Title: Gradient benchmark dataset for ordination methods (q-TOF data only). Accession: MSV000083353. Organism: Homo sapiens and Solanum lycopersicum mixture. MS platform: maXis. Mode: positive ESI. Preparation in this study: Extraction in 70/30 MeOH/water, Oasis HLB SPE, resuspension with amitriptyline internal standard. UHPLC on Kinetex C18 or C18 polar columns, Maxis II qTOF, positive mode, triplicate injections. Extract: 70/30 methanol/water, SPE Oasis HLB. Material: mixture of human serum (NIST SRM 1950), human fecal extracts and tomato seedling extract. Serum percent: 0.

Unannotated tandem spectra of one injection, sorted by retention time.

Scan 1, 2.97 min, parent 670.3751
89.0603 (1); 133.0866 (6); 144.0790 (2); 166.0922 (2); 177.1138 (4); 178.1171 (1); 188.1052 (1); 210.1157 (1); 221.1385 (1); 283.1779 (1); 508.2094 (1); 633.3030 (1); 667.3669 (3); 667.8709 (3); 668.3721 (1); 670.3750 (100)

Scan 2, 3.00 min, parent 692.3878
89.0598 (1); 133.0863 (4); 134.0909 (1); 144.0788 (3); 166.0910 (2); 177.1138 (3); 188.1054 (2); 210.1164 (1); 221.1404 (2); 309.1901 (1); 657.3705 (1); 689.3828 (3); 689.8804 (2); 690.3839 (1); 692.3881 (100)

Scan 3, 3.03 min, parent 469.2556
133.0849 (47); 161.1331 (17); 177.1127 (89); 178.1181 (17); 181.0386 (20); 183.0795 (16); 189.0440 (18); 196.0894 (28); 207.0534 (49); 215.1787 (18); 221.1382 (31); 233.0777 (26); 233.1561 (20); 251.0806 (100); 277.0977 (78); 278.1002 (17); 287.1412 (22); 303.1094 (18); 321.1248 (24); 331.1710 (18); 375.1987 (19); 391.1951 (21); 409.1723 (24); 419.2199 (18); 430.3354 (20); 437.2474 (18); 467.2417 (27); 469.2596 (43)

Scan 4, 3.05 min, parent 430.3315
100.0762 (3); 107.0848 (1); 109.1005 (1); 114.0920 (1); 116.0678 (1); 121.0983 (1); 122.0975 (1); 128.0713 (29); 129.0738 (1); 133.1003 (1); 135.0790 (1); 140.1068 (3); 147.1150 (1); 149.1315 (1); 156.1023 (4); 157.1023 (1); 158.1163 (1); 159.1212 (1); 161.1049 (1); 161.1338 (7); 162.1372 (1); 165.0943 (1); 201.1654 (1); 213.1691 (1); 255.2122 (5); 256.2155 (1); 257.2253 (1); 273.2222 (7); 274.2259 (2); 383.2970 (1); 412.3234 (2); 430.3306 (100)

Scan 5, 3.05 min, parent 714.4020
89.0591 (1); 133.0872 (4); 144.0783 (2); 166.0913 (2); 177.1131 (3); 188.1044 (2); 210.1164 (1); 221.1389 (1); 232.1295 (1); 283.1759 (1); 711.3960 (3); 711.8997 (2); 712.3949 (1); 714.4023 (100)

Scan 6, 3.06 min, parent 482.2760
89.0607 (28); 133.0867 (100); 138.0342 (18); 144.0784 (28); 147.0390 (16); 152.0594 (28); 160.0474 (20); 163.0281 (19); 174.0744 (40); 177.1130 (77); 183.0751 (17); 188.1031 (20); 196.0879 (27); 207.0547 (36); 218.1010 (27); 221.1395 (32); 233.0688 (42); 240.1174 (29); 251.0817 (67); 277.0984 (67)

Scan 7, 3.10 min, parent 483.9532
87.0469 (9); 89.0622 (34); 102.0680 (13); 124.0813 (13); 131.0707 (8); 133.0864 (100); 134.0910 (10); 146.0967 (7); 159.1006 (5); 177.1128 (65); 178.1123 (6); 199.0978 (7); 221.1380 (15); 251.0840 (6); 287.1527 (8); 305.1538 (11); 331.1655 (7); 349.1838 (19); 375.2004 (8); 391.1931 (6); 393.2076 (23); 394.2151 (5); 419.2261 (6); 435.2144 (6); 437.2348 (25); 479.2370 (6); 481.2660 (27); 482.2672 (5)

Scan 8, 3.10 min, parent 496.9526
89.0594 (35); 133.0862 (100); 138.0338 (21); 144.0775 (48); 166.0901 (29); 174.0743 (27); 177.1116 (90); 188.1035 (39); 196.0864 (38); 207.0538 (37); 218.0992 (28); 221.1382 (41); 233.0701 (29); 251.0779 (57); 277.0925 (45)

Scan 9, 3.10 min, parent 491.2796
89.0600 (29); 102.0680 (9); 133.0867 (100); 134.0907 (10); 139.0513 (9); 144.0784 (19); 152.0591 (15); 166.0908 (10); 174.0747 (23); 177.1124 (80); 178.1170 (9); 188.1061 (18); 196.0865 (12); 199.0922 (10); 207.0540 (9); 221.1400 (27); 233.0735 (10); 251.0818 (12); 277.0952 (12); 283.1770 (12); 331.1720 (10); 349.1815 (8); 393.2084 (12); 437.2339 (14); 463.2491 (9); 479.2410 (8); 481.2631 (12)

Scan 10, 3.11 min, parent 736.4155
89.0600 (1); 133.0869 (6); 134.0899 (1); 144.0778 (3); 166.0907 (3); 177.1132 (4); 188.1037 (2); 210.1162 (1); 221.1392 (2); 232.1290 (1); 283.1751 (1); 733.4041 (3); 733.9091 (3); 734.4087 (2); 736.4127 (100)

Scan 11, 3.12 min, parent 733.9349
89.0528 (7); 117.0942 (7); 131.0709 (9); 133.0874 (100); 144.0795 (40); 155.1002 (9); 166.0936 (20); 175.0959 (10); 177.1122 (74); 188.1049 (14); 199.0948 (7); 210.1165 (14); 221.1409 (33); 222.1398 (8); 232.1344 (7); 265.1619 (8); 283.1750 (15); 309.1942 (9); 331.1766 (8); 419.2248 (10); 435.2138 (8); 523.2744 (7); 569.3132 (8); 657.3671 (9)

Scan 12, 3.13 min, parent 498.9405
89.0615 (25); 133.0869 (100); 144.0788 (14); 146.0960 (10); 177.1127 (89); 188.1062 (11); 207.0510 (8); 221.1365 (17); 251.0829 (13); 277.0936 (9); 287.1502 (11); 349.1819 (8); 393.2092 (23); 398.3406 (12); 416.3488 (8); 435.2172 (9); 437.2360 (24); 479.2468 (9); 481.2632 (24); 482.2681 (10); 496.3087 (8); 498.9413 (10)
